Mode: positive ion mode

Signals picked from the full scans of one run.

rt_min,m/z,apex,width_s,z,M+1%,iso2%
10.71,497.304,2.4e1,4,-,-,-
10.71,368.146,2.2e1,4,-,-,-
10.71,184.984,2.0e1,6,-,-,-
10.72,367.142,4.3e1,4,-,-,-
10.72,335.256,3.6e1,5,-,-,-
10.73,159.967,1.2e1,3,-,-,-
10.73,165.988,1.0e1,3,-,-,-
10.74,154.985,1.7e1,7,-,-,-
10.75,112.517,1.5e1,5,-,-,-
10.76,241.884,2.6e1,9,-,-,-
10.76,117.961,1.6e1,6,-,-,-
10.77,243.889,1.6e1,5,-,-,-
10.77,157.085,1.2e1,4,-,-,-
10.77,839.481,1.1e1,5,-,-,-
10.78,477.276,3.7e1,8,-,-,-
10.78,139.985,3.6e1,9,-,-,-
10.78,182.972,2.1e1,5,-,-,-
10.79,143.964,2.5e1,4,-,-,-
10.80,154.990,2.1e1,3,-,-,-
10.81,101.068,1.0e1,4,-,-,-
10.82,114.972,1.4e1,6,-,-,-
10.82,165.987,9.1e0,3,-,-,-
10.82,130.965,4.1e1,18,-,-,-
10.82,157.996,1.4e1,3,-,-,-
10.83,186.957,5.3e1,9,-,-,-
10.83,111.519,2.8e1,33,-,-,-
10.84,492.260,2.5e1,6,-,-,-
10.85,169.977,1.5e1,9,-,-,-
10.85,452.241,1.3e1,4,-,-,-
10.86,617.228,1.7e1,7,-,-,-
10.86,154.987,1.4e1,6,-,-,-
10.88,117.961,1.2e1,4,-,-,-
10.88,101.506,9.2e0,7,-,-,-
10.89,182.974,2.4e1,6,-,-,-
10.91,111.977,2.1e1,6,-,-,-
10.92,128.949,5.6e1,7,-,-,-
10.92,110.019,2.8e1,6,-,-,-
10.92,165.983,1.6e1,6,-,-,-
10.93,184.984,2.9e1,5,-,-,-
10.94,143.960,3.2e1,9,-,-,-
10.95,182.983,1.9e1,7,-,-,-
10.96,112.512,1.8e1,5,-,-,-
10.98,169.977,1.7e1,4,-,-,-
10.98,114.973,1.5e1,5,-,-,-
10.98,258.879,1.2e1,4,-,-,-
10.98,143.963,3.1e1,3,-,-,-
10.98,101.069,1.2e1,3,-,-,-
10.99,128.952,4.6e1,45,-,-,-
10.99,487.256,1.3e1,3,-,-,-
11.00,111.520,2.4e1,5,-,-,-
11.01,333.239,3.9e1,6,-,-,-
11.02,157.080,1.4e1,6,-,-,-
11.02,163.990,1.0e1,8,-,-,-
11.02,839.499,9.1e0,4,-,-,-
11.03,113.011,1.8e1,7,-,-,-
11.03,157.083,1.6e1,11,-,-,-
11.04,171.989,1.3e1,3,-,-,-
11.04,100.007,9.1e0,5,-,-,-
11.05,111.517,2.9e1,3,-,-,-
11.05,154.992,1.6e1,4,-,-,-
11.05,112.963,1.4e1,8,-,-,-
11.05,158.001,1.2e1,3,-,-,-
11.05,172.985,1.1e1,3,-,-,-
11.05,258.884,1.0e1,4,-,-,-
11.07,101.068,1.0e1,5,-,-,-
11.08,115.965,3.2e1,41,-,-,-
11.08,142.977,1.1e1,6,-,-,-
11.10,117.956,1.0e1,8,-,-,-
11.11,143.959,2.6e1,2,-,-,-
11.11,154.979,2.3e1,4,-,-,-
11.11,100.015,9.1e0,3,-,-,-
11.11,494.319,9.1e0,4,-,-,-
11.12,141.961,6.1e1,21,-,-,-
11.12,112.958,1.5e1,6,-,-,-
11.13,478.289,5.1e1,10,-,-,-
11.13,114.976,9.1e0,4,-,-,-
11.15,333.241,3.7e1,6,-,-,-
11.15,113.013,1.7e1,8,-,-,-
11.15,527.233,1.5e1,4,-,-,-
11.16,145.952,2.5e1,6,-,-,-
11.17,169.977,1.4e1,8,-,-,-
11.18,165.987,1.4e1,3,-,-,-
11.19,521.343,6.0e1,5,-,-,-
11.19,101.071,1.2e1,4,-,-,-
11.19,137.967,9.1e0,6,-,-,-
11.20,130.965,3.2e1,5,-,-,-
11.20,159.961,1.3e1,4,-,-,-
11.20,114.967,1.1e1,5,-,-,-
11.20,487.244,1.3e1,4,-,-,-
11.20,633.206,1.1e1,3,-,-,-
11.22,184.987,3.6e1,4,-,-,-
11.23,479.296,1.4e1,10,-,-,-
11.23,186.995,1.1e1,4,-,-,-
11.24,169.974,1.7e1,5,-,-,-
11.24,140.957,1.4e1,11,-,-,-
11.24,158.000,1.1e1,5,-,-,-
11.26,112.516,1.5e1,13,-,-,-
11.26,130.967,3.5e1,12,-,-,-
11.26,115.967,3.2e1,10,-,-,-
11.27,144.980,1.2e1,4,-,-,-
11.28,353.266,2.5e1,7,-,-,-
11.30,186.960,5.1e1,5,-,-,-
11.30,111.983,1.9e1,13,-,-,-
11.30,165.986,1.5e1,9,-,-,-
11.30,303.884,1.0e1,7,-,-,-
11.31,124.958,9.1e0,3,-,-,-
11.32,154.992,1.4e1,6,-,-,-
11.32,117.955,9.2e0,2,-,-,-
11.34,334.242,1.1e1,5,-,-,-
11.36,143.959,3.5e1,10,-,-,-
11.36,561.177,1.6e1,5,-,-,-
11.36,488.245,2.5e1,8,-,-,-
11.36,558.165,1.9e1,6,-,-,-
11.36,157.080,1.6e1,5,-,-,-
11.37,141.961,5.7e1,3,-,-,-
11.37,241.884,3.0e1,7,-,-,-
11.38,469.234,4.3e1,6,-,-,-
11.38,240.095,1.1e1,4,-,-,-
11.40,112.517,1.5e1,4,-,-,-
11.40,112.956,1.2e1,9,-,-,-
11.41,637.199,1.7e1,5,-,-,-
11.42,184.985,3.3e1,5,-,-,-
11.42,635.199,2.8e1,6,-,-,-
11.42,601.259,2.0e1,11,-,-,-
11.42,596.293,1.4e1,4,-,-,-
11.43,579.286,6.1e1,6,-,-,-
11.43,523.326,1.7e1,4,-,-,-
11.43,561.240,1.6e1,4,-,-,-
11.43,101.071,1.2e1,10,-,-,-
11.43,337.264,1.1e1,3,-,-,-
11.43,223.993,1.1e1,4,-,-,-
11.44,113.014,1.7e1,6,-,-,-
11.44,287.624,1.0e1,4,-,-,-
11.45,633.202,2.8e1,4,-,-,-
11.45,115.965,2.6e1,3,-,-,-
11.45,471.144,1.7e1,5,-,-,-
11.46,100.007,1.1e1,6,-,-,-
11.47,141.960,5.2e1,8,-,-,-
11.48,112.512,1.6e1,6,-,-,-
11.48,143.959,3.6e1,4,-,-,-
11.48,542.310,2.9e1,10,-,-,-
11.48,154.971,2.0e1,5,-,-,-
11.49,333.245,4.9e1,7,-,-,-
11.49,139.987,4.3e1,22,-,-,-
11.49,157.081,1.8e1,5,-,-,-
11.51,165.987,1.5e1,4,-,-,-
11.52,156.989,1.4e1,4,-,-,-
11.52,158.002,1.3e1,10,-,-,-
11.52,101.507,1.0e1,7,-,-,-
11.53,186.963,4.4e1,8,-,-,-
11.57,335.252,6.0e1,4,-,-,-
11.57,241.885,2.6e1,10,-,-,-
11.57,563.177,1.2e1,6,-,-,-
11.57,840.490,1.0e1,6,-,-,-
11.58,505.259,2.5e1,6,-,-,-
11.58,507.266,2.3e1,6,-,-,-
11.58,139.989,3.8e1,4,-,-,-
11.58,480.302,2.8e1,2,-,-,-
11.58,115.965,2.6e1,19,-,-,-
11.58,558.159,2.0e1,8,-,-,-
11.59,111.522,2.7e1,6,-,-,-
11.60,143.957,2.9e1,4,-,-,-
11.61,258.892,9.1e0,4,-,-,-
11.62,412.208,2.0e1,6,-,-,-
11.62,141.001,1.3e1,5,-,-,-
11.64,542.317,5.6e1,6,-,-,-
11.64,130.968,2.6e1,4,-,-,-
11.64,101.070,1.3e1,7,-,-,-
11.64,117.959,1.1e1,7,-,-,-
11.66,579.288,6.2e1,5,-,-,-
11.66,113.017,2.3e1,8,-,-,-
11.67,143.963,3.6e1,4,-,-,-
11.67,112.516,2.2e1,2,-,-,-
11.67,112.959,1.5e1,5,-,-,-
11.68,140.995,2.4e1,5,-,-,-
11.69,635.199,2.6e1,4,-,-,-
11.69,579.280,6.0e1,11,-,-,-
11.69,130.960,2.6e1,3,-,-,-
11.69,632.194,1.3e1,3,-,-,-
11.69,539.296,1.3e1,4,-,-,-
11.70,184.985,3.9e1,6,-,-,-
11.71,128.950,3.0e1,4,-,-,-
11.71,261.223,2.8e1,4,-,-,-
11.71,354.278,2.2e1,9,-,-,-
11.73,130.965,2.4e1,21,-,-,-
11.73,111.982,1.9e1,4,-,-,-
11.73,124.959,9.1e0,5,-,-,-
11.74,101.066,1.4e1,4,-,-,-
11.74,140.951,1.1e1,4,-,-,-
11.74,144.985,1.0e1,4,-,-,-
11.75,471.245,1.3e1,4,-,-,-
11.75,138.980,1.1e1,4,-,-,-
11.76,117.960,1.5e1,5,-,-,-
11.76,112.962,1.4e1,4,-,-,-
11.77,112.519,2.1e1,6,-,-,-
11.77,100.009,1.3e1,8,-,-,-
11.77,126.965,9.3e0,8,-,-,-
11.78,143.959,4.2e1,9,-,-,-
11.79,523.294,1.9e1,4,-,-,-
11.80,157.085,1.7e1,14,-,-,-
11.80,335.254,2.8e1,3,-,-,-
11.80,507.258,1.5e1,6,-,-,-
11.81,140.993,2.9e1,7,-,-,-
11.81,159.963,1.2e1,5,-,-,-
11.82,186.964,4.3e1,4,-,-,-
11.83,184.984,4.0e1,7,-,-,-
11.84,243.882,1.7e1,9,-,-,-
11.84,112.958,1.4e1,4,-,-,-
11.86,139.987,5.0e1,16,-,-,-
11.86,101.506,1.1e1,8,-,-,-
11.87,159.967,9.1e0,5,-,-,-
11.88,101.069,1.4e1,9,-,-,-
11.91,139.989,5.2e1,6,-,-,-
11.91,128.952,3.8e1,15,-,-,-
11.91,112.515,2.2e1,16,-,-,-
11.92,115.965,3.2e1,12,-,-,-
11.92,100.013,1.8e1,20,-,-,-
11.93,112.961,1.1e1,5,-,-,-
11.94,489.335,4.4e1,5,-,-,-
11.94,241.887,2.8e1,7,-,-,-
11.94,269.212,1.6e1,4,-,-,-
11.94,137.970,1.1e1,3,-,-,-
11.95,484.388,3.6e1,5,-,-,-
11.95,522.285,1.9e1,2,-,-,-
11.95,110.518,1.0e1,5,-,-,-
11.96,241.881,3.6e1,10,-,-,-
11.97,440.354,5.1e1,10,-,-,-
11.97,379.299,4.2e1,4,-,-,-
11.97,440.363,3.4e1,5,-,-,-
11.97,496.340,3.2e1,6,-,-,-
11.98,380.336,2.8e1,5,-,-,-
11.98,529.250,2.6e1,8,-,-,-
11.98,113.014,2.4e1,22,-,-,-
11.98,243.882,1.4e1,6,-,-,-
11.99,507.262,2.2e1,3,-,-,-
11.99,572.433,1.5e1,8,-,-,-
11.99,100.009,1.5e1,4,-,-,-
11.99,178.995,9.1e0,4,-,-,-
12.00,489.245,5.2e1,3,-,-,-
12.00,143.960,4.6e1,18,-,-,-
12.00,471.253,2.4e1,3,-,-,-
12.00,528.406,2.1e1,8,-,-,-
12.00,322.290,1.8e1,4,-,-,-
12.00,314.241,1.8e1,8,-,-,-
12.00,349.299,1.4e1,4,-,-,-
12.01,186.960,4.4e1,7,-,-,-
12.01,284.905,1.2e1,4,-,-,-
12.02,498.395,2.0e1,4,-,-,-
12.03,379.307,4.1e1,4,-,-,-
12.03,503.356,1.6e1,6,-,-,-
12.03,101.070,1.3e1,10,-,-,-
12.03,621.410,1.2e1,4,-,-,-
12.03,142.993,1.1e1,5,-,-,-
12.04,579.303,3.1e1,4,-,-,-
12.05,393.309,1.5e1,5,-,-,-
12.05,117.964,1.4e1,3,-,-,-
12.06,114.969,1.2e1,2,-,-,-
12.06,619.291,9.3e0,2,-,-,-
12.07,100.010,1.5e1,3,-,-,-
12.08,130.969,2.4e1,6,-,-,-
12.08,305.267,1.2e1,4,-,-,-
12.08,140.952,1.7e1,4,-,-,-
12.09,158.962,6.4e1,43,-,-,-
12.09,128.951,3.2e1,8,-,-,-
12.09,112.517,2.1e1,8,-,-,-
12.09,145.952,1.8e1,3,-,-,-
12.09,577.388,1.7e1,4,-,-,-
12.09,313.897,9.1e0,5,-,-,-
12.10,533.365,3.3e1,10,1,31,-
12.10,579.289,2.3e1,3,-,-,-
12.12,111.519,3.8e1,60,-,-,-
12.12,498.386,2.6e1,4,-,-,-
12.12,156.987,1.1e1,7,-,-,-
12.13,113.964,5.3e1,6,-,-,-
12.13,497.334,4.6e1,4,-,-,-
12.13,460.322,1.0e1,4,-,-,-
12.13,158.960,6.7e1,5,-,-,-
12.13,415.301,5.8e1,14,-,-,-
12.13,459.329,3.0e1,6,-,-,-
12.13,125.974,1.0e1,4,-,-,-
12.14,371.279,5.6e1,3,-,-,-
12.14,111.981,1.6e1,4,-,-,-
12.15,366.323,5.0e1,11,-,-,-
12.15,140.992,4.0e1,5,-,-,-
12.16,396.327,5.4e1,6,-,-,-
12.17,128.948,3.4e1,6,-,-,-
12.17,349.294,2.1e1,3,-,-,-
12.17,165.984,2.1e1,14,-,-,-
12.17,113.012,2.1e1,7,-,-,-
12.17,352.312,1.6e1,2,-,-,-
12.18,101.505,1.0e1,14,-,-,-
12.19,140.997,3.3e1,7,-,-,-
12.19,243.882,1.9e1,11,-,-,-
12.19,839.458,1.0e1,4,-,-,-
12.20,137.965,1.3e1,3,-,-,-
12.21,327.250,5.6e1,13,-,-,-
12.21,112.515,2.3e1,3,-,-,-
12.22,278.190,9.1e0,4,-,-,-
12.24,371.279,6.2e1,4,-,-,-
12.24,372.274,1.7e1,4,-,-,-
12.24,262.141,1.4e1,3,-,-,-
12.24,100.010,1.7e1,10,-,-,-
12.24,433.226,1.0e1,3,-,-,-
12.25,139.987,5.5e1,22,-,-,-
12.25,128.952,3.1e1,8,-,-,-
12.25,579.296,3.0e1,10,-,-,-
12.25,580.290,1.3e1,6,-,-,-
12.26,335.251,1.0e1,7,-,-,-
12.27,597.301,1.8e1,3,-,-,-
12.27,130.962,1.5e1,5,-,-,-
12.28,459.333,1.3e1,4,-,-,-
12.30,141.958,5.8e1,4,-,-,-
12.30,186.964,5.2e1,8,-,-,-
12.30,113.016,2.2e1,30,-,-,-
12.30,223.984,2.1e1,7,-,-,-
12.30,126.966,1.0e1,6,-,-,-
12.30,140.955,2.3e1,9,-,-,-
12.30,101.007,1.2e1,5,-,-,-
12.30,156.990,1.2e1,5,-,-,-
12.30,493.301,1.1e1,4,-,-,-
12.31,415.297,3.7e1,7,-,-,-
12.31,145.947,2.6e1,4,-,-,-
12.31,157.086,1.5e1,3,-,-,-
12.32,241.882,3.7e1,12,-,-,-
12.32,101.069,1.7e1,12,-,-,-
12.32,117.959,1.5e1,15,-,-,-
12.33,449.281,1.9e1,5,-,-,-
12.33,113.012,1.9e1,3,-,-,-
12.33,405.255,1.3e1,4,-,-,-
12.33,125.965,1.2e1,6,-,-,-
12.35,154.968,2.4e1,7,-,-,-
12.36,115.966,2.9e1,11,-,-,-
12.36,112.516,2.4e1,23,-,-,-
12.36,366.344,1.0e1,4,-,-,-
12.37,139.991,6.2e1,6,-,-,-
12.38,128.954,2.6e1,8,-,-,-
12.39,113.964,5.6e1,31,-,-,-
12.40,130.967,1.9e1,9,-,-,-
12.41,182.967,3.9e1,3,-,-,-
12.41,143.957,4.3e1,3,-,-,-
12.42,371.275,1.9e1,3,-,-,-
12.44,140.990,2.9e1,4,-,-,-
12.45,157.088,1.4e1,6,-,-,-
12.45,153.959,9.8e0,3,-,-,-
12.45,100.961,9.5e0,6,-,-,-
12.46,158.005,1.5e1,5,-,-,-
12.46,125.967,2.0e1,9,-,-,-
12.47,143.962,4.3e1,4,-,-,-
12.47,128.949,2.7e1,5,-,-,-
12.47,140.954,2.3e1,13,-,-,-
12.48,522.356,5.5e1,4,-,-,-
12.48,561.399,1.6e1,10,-,-,-
12.48,371.286,1.3e1,5,-,-,-
12.48,101.012,1.0e1,4,-,-,-
12.49,839.506,1.0e1,5,-,-,-
12.51,182.963,5.0e1,8,-,-,-
12.51,128.952,3.0e1,3,-,-,-
12.52,223.988,1.9e1,7,-,-,-
12.52,141.958,4.7e1,4,-,-,-
12.56,149.022,2.1e1,9,-,-,-
12.56,143.068,1.2e1,3,-,-,-
12.57,301.145,3.6e1,5,-,-,-
12.57,126.972,1.0e1,2,-,-,-
12.58,178.986,9.1e0,5,-,-,-
12.58,283.226,9.1e0,5,-,-,-
12.59,523.362,2.3e1,9,-,-,-
12.60,517.380,2.7e1,5,-,-,-
12.60,117.962,1.8e1,5,-,-,-
12.60,839.500,1.0e1,5,-,-,-
12.61,143.959,5.3e1,7,-,-,-
12.61,154.971,2.4e1,8,-,-,-
12.61,138.971,1.6e1,5,-,-,-
12.61,144.989,9.5e0,3,-,-,-
12.62,110.017,4.2e1,101,-,-,-
12.62,157.083,1.8e1,17,-,-,-
12.62,100.008,1.7e1,3,-,-,-
12.62,195.989,1.3e1,3,-,-,-
12.63,165.986,2.2e1,20,-,-,-
12.63,137.962,1.3e1,5,-,-,-
12.64,100.014,1.6e1,3,-,-,-
12.65,301.140,2.9e1,4,-,-,-
12.66,143.963,4.7e1,13,-,-,-
12.66,145.953,2.7e1,12,-,-,-
12.66,130.960,1.3e1,5,-,-,-
12.67,110.016,3.4e1,7,-,-,-
12.67,101.067,1.2e1,4,-,-,-
12.68,115.965,3.5e1,26,-,-,-
12.68,149.024,2.7e1,5,-,-,-
12.68,128.951,2.5e1,6,-,-,-
12.68,140.953,2.1e1,8,-,-,-
12.68,473.346,4.1e1,4,-,-,-
12.69,139.987,6.6e1,24,-,-,-
12.69,101.009,1.0e1,5,-,-,-
12.70,184.980,4.1e1,11,-,-,-
12.72,141.958,5.7e1,11,-,-,-
12.72,184.984,5.1e1,37,-,-,-
12.72,149.031,1.3e1,4,-,-,-
12.73,430.316,1.8e1,10,-,-,-
12.73,138.974,1.6e1,3,-,-,-
12.73,101.071,1.9e1,8,-,-,-
